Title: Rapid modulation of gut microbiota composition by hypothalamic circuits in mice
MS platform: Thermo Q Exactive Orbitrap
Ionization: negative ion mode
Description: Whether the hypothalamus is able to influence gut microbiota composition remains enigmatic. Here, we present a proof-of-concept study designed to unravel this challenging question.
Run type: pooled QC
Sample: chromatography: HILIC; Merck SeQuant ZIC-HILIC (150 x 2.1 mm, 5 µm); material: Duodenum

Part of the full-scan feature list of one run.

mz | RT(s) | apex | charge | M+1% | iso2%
270.935 | 1443 | 4.0e4 | - | - | -
90.981 | 1446 | 4.5e5 | - | - | -
127.941 | 1446 | 5.1e4 | - | - | -
92.011 | 1450 | 1.1e5 | - | - | -
146.047 | 1456 | 6.2e4 | - | - | -
101.026 | 1456 | 3.8e4 | - | - | -
177.953 | 1456 | 3.1e4 | - | - | -
94.973 | 1459 | 1.3e5 | - | - | -
130.993 | 1459 | 5.4e4 | - | - | -
141.869 | 1462 | 1.8e5 | - | - | -
453.286 | 1462 | 4.5e4 | - | - | -
61.990 | 1462 | 4.2e4 | - | - | -
296.892 | 1462 | 4.1e4 | - | - | -
316.948 | 1462 | 4.0e4 | - | - | -
90.911 | 1462 | 3.6e4 | - | - | -
182.997 | 1469 | 1.3e5 | - | - | -
158.058 | 1469 | 4.3e4 | - | - | -
209.067 | 1472 | 4.8e4 | - | - | -
264.934 | 1472 | 4.2e4 | - | - | -
210.969 | 1472 | 3.3e4 | - | - | -
75.009 | 1475 | 4.4e5 | - | - | -
245.903 | 1475 | 4.3e4 | - | - | -
144.068 | 1475 | 2.9e4 | - | - | -
91.028 | 1482 | 4.3e5 | - | - | -
94.012 | 1482 | 7.2e4 | - | - | -
91.023 | 1482 | 5.7e4 | - | - | -
244.896 | 1482 | 4.8e4 | - | - | -
282.941 | 1482 | 4.6e4 | - | - | -
174.003 | 1485 | 1.9e5 | - | - | -
159.987 | 1485 | 4.6e4 | - | - | -
194.989 | 1485 | 3.3e4 | - | - | -
225.927 | 1492 | 7.7e4 | - | - | -
90.980 | 1495 | 3.1e5 | - | - | -
255.922 | 1495 | 5.4e4 | - | - | -
148.045 | 1495 | 3.0e4 | - | - | -
171.987 | 1498 | 5.6e4 | - | - | -
191.862 | 1498 | 4.3e4 | - | - | -
139.005 | 1498 | 2.7e4 | - | - | -
177.907 | 1501 | 3.3e4 | - | - | -
90.981 | 1505 | 4.2e5 | - | - | -
